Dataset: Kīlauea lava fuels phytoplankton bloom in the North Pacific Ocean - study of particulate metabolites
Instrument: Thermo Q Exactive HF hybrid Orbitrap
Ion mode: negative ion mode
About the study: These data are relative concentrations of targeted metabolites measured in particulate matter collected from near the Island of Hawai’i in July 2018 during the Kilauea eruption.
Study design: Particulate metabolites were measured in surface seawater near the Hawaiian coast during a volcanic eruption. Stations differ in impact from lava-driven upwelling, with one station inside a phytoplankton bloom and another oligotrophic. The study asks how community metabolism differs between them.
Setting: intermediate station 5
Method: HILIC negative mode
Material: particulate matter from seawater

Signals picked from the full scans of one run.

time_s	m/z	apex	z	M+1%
28	61.9871	3.8e6	-	-
30	61.0012	3.9e5	-	-
35	60.9830	5.9e5	-	-
36	106.0400	7.1e5	-	-
41	61.0006	6.3e5	-	-
42	61.9871	3.6e6	-	-
50	106.0399	6.3e5	-	-
52	61.9871	3.4e6	-	-
59	60.9831	5.0e5	-	-
68	61.9871	3.5e6	-	-
75	96.9763	4.1e5	-	-
77	106.0399	4.2e5	-	-
78	61.9871	3.3e6	-	-
78	60.9831	5.7e5	-	-
84	76.9688	2.2e6	-	-
88	61.1146	3.6e5	-	-
89	255.0464	2.2e6	1	10
90	297.1533	3.5e5	-	-
91	60.9829	6.2e5	-	-
92	320.9441	1.5e6	1	13
92	209.0851	1.1e6	-	-
92	276.9945	4.8e5	-	-
93	168.9886	4.2e5	-	-
93	144.9638	3.7e5	-	-
93	106.0399	8.0e5	-	-
94	278.1433	5.3e5	-	-
95	293.1762	4.9e5	-	-
96	241.1809	7.7e5	1	15
98	61.9871	3.4e6	-	-
99	60.8695	3.5e5	-	-
100	106.0399	9.1e5	-	-
101	171.1383	1.4e6	1	10
101	186.1542	4.4e5	-	-
104	157.1226	3.0e6	1	10
104	172.1384	1.2e6	1	8
105	173.1177	3.8e5	-	-
107	60.9829	6.0e5	-	-
109	61.9871	3.3e6	-	-
110	143.1068	1.6e6	1	10
110	61.0006	6.1e5	-	-
110	277.9098	4.5e5	2	18
112	276.9109	4.0e5	-	-
113	60.9833	5.7e5	-	-
117	61.9871	3.7e6	-	-
117	106.0399	8.3e5	-	-
118	129.0911	7.4e5	-	-
118	60.8695	3.8e5	-	-
119	242.1762	2.7e6	1	14
119	185.0273	5.5e5	-	-
120	207.0118	2.3e6	1	10
120	171.1019	6.8e5	-	-
121	213.9636	4.0e5	-	-
123	106.0399	1.9e6	-	-
123	83.0239	7.2e5	-	-
125	383.0963	9.2e5	1	17
126	116.9275	2.2e6	-	-
128	199.0066	1.1e6	-	-
129	228.1603	4.7e5	-	-
130	255.2331	1.4e6	-	-
130	180.0330	6.6e5	-	-
131	115.0754	3.7e6	1	7
132	61.0006	6.1e5	-	-
135	91.0209	1.3e7	1	2
135	61.9871	3.1e6	-	-
135	74.9896	2.1e6	-	-
135	92.0205	7.5e5	-	-
135	93.0002	5.9e5	-	-
136	131.0704	6.7e5	-	-
136	106.0400	3.8e5	-	-
137	237.1245	1.7e6	1	14
137	531.0548	8.0e5	1	16
137	529.0576	6.6e5	-	-
137	214.1446	3.8e5	-	-
138	101.0597	1.6e6	-	-
138	169.0080	7.2e5	-	-
138	309.1017	5.4e5	-	-
138	459.1202	4.6e5	-	-
139	61.9871	3.0e6	-	-
140	209.0453	5.5e5	-	-
141	116.9275	2.1e6	-	-
141	74.9925	4.9e5	-	-
142	61.9871	4.3e6	-	-
143	170.9962	5.5e5	-	-
146	121.0283	6.3e5	-	-
146	74.9926	4.9e5	-	-
152	121.0284	1.1e6	-	-
152	74.9925	3.8e5	-	-
152	214.0799	3.6e5	-	-
153	61.9871	5.8e6	-	-
153	60.9830	6.1e5	-	-
154	166.0536	4.8e6	-	-
156	61.0006	5.7e5	-	-
156	213.0738	3.6e5	-	-
166	60.8694	3.8e5	-	-
167	96.9763	3.5e5	-	-
168	61.9871	3.2e6	-	-
169	60.9831	5.4e5	-	-
169	61.0019	4.3e5	-	-
175	96.9590	2.3e6	-	-
176	124.9904	3.3e6	1	2
177	337.9064	2.4e6	-	-
177	116.9334	4.8e5	-	-
178	339.9044	1.1e6	-	-
179	121.0284	1.2e6	-	-
179	114.9352	1.1e6	-	-
187	60.9830	5.9e5	-	-
192	61.9871	3.2e6	-	-
194	60.9830	5.3e5	-	-
197	106.0399	6.2e5	-	-
203	196.9101	1.9e6	-	-
203	76.9688	2.0e6	-	-
203	126.9040	8.8e5	-	-
203	133.9907	4.4e5	-	-
204	106.0399	1.3e6	-	-
204	107.0352	5.4e5	-	-
205	61.9871	3.2e6	-	-
205	116.9274	1.7e6	-	-
206	96.9763	4.0e5	-	-
212	61.9871	3.2e6	-	-
213	60.9830	6.0e5	-	-
216	87.0440	4.0e5	-	-
216	137.0346	3.9e5	-	-
217	61.9871	3.3e6	-	-
219	116.9275	1.8e6	-	-
221	169.0691	5.4e5	-	-
222	61.9871	3.0e6	-	-
223	93.0447	4.6e5	-	-
224	106.0399	1.0e6	-	-
224	148.9235	3.5e5	-	-
225	137.0347	6.2e5	-	-
230	106.0399	8.9e5	-	-
237	106.0399	9.7e5	-	-
237	83.0239	3.8e5	-	-
238	60.9830	5.9e5	-	-
239	61.9871	2.9e6	-	-
243	110.9746	2.4e6	-	-
243	186.0064	3.7e5	-	-
248	60.9823	4.2e5	-	-
249	84.9500	7.6e5	-	-
250	82.9529	2.0e6	-	-
252	60.8695	3.5e5	-	-
253	60.9830	5.7e5	-	-
257	106.0399	4.7e5	-	-
258	60.9829	6.4e5	-	-
259	337.9064	2.7e6	1	4
259	116.9334	6.6e5	-	-
260	114.9352	1.3e6	-	-
262	339.9045	1.3e6	-	-
262	116.9274	1.5e6	-	-
262	261.0964	4.2e5	-	-
264	61.9871	3.2e6	-	-
266	116.9333	5.6e5	-	-
269	61.9871	3.2e6	-	-
275	116.9274	1.6e6	-	-
277	60.9831	6.0e5	-	-
280	96.9763	4.0e5	-	-
283	106.0399	9.1e5	-	-
283	83.0239	4.9e5	-	-
286	93.0002	6.8e5	-	-
286	60.9830	5.8e5	-	-
289	134.0462	1.4e6	-	-
291	154.9465	1.2e6	-	-
291	60.8694	3.6e5	-	-
292	172.9572	2.0e6	-	-
301	126.9040	1.1e7	-	-
301	60.9829	5.8e5	-	-
301	316.7394	5.4e5	-	-
303	106.0399	4.2e5	-	-
304	60.9831	4.8e5	-	-
306	71.0126	2.1e6	-	-
309	61.9871	1.9e7	-	-
309	146.9650	4.1e5	-	-
310	209.9488	4.7e5	-	-
311	106.0399	1.3e6	-	-
311	61.0021	4.7e5	-	-
311	83.0239	3.9e5	-	-
311	107.0352	3.7e5	-	-
312	235.9535	4.0e5	-	-
317	96.9763	4.5e5	-	-
317	83.0239	4.4e5	-	-
322	60.8695	4.0e5	-	-
324	60.9829	6.5e5	-	-
326	116.9275	1.6e6	-	-
332	179.0868	2.2e6	-	-
332	106.0400	1.1e6	-	-
332	83.0239	4.1e5	-	-
332	96.9763	3.9e5	-	-
334	61.9871	3.6e6	-	-
334	116.9274	1.4e6	-	-
335	172.0067	5.4e5	-	-
336	61.0018	4.1e5	-	-
339	106.0399	6.7e5	-	-
344	60.9831	5.9e5	-	-
345	111.0189	4.0e5	-	-
347	61.9871	3.4e6	-	-
348	116.9275	1.5e6	-	-
348	96.9764	5.0e5	-	-
354	116.9333	4.2e5	-	-
354	60.8694	3.6e5	-	-
357	116.9275	1.4e6	-	-
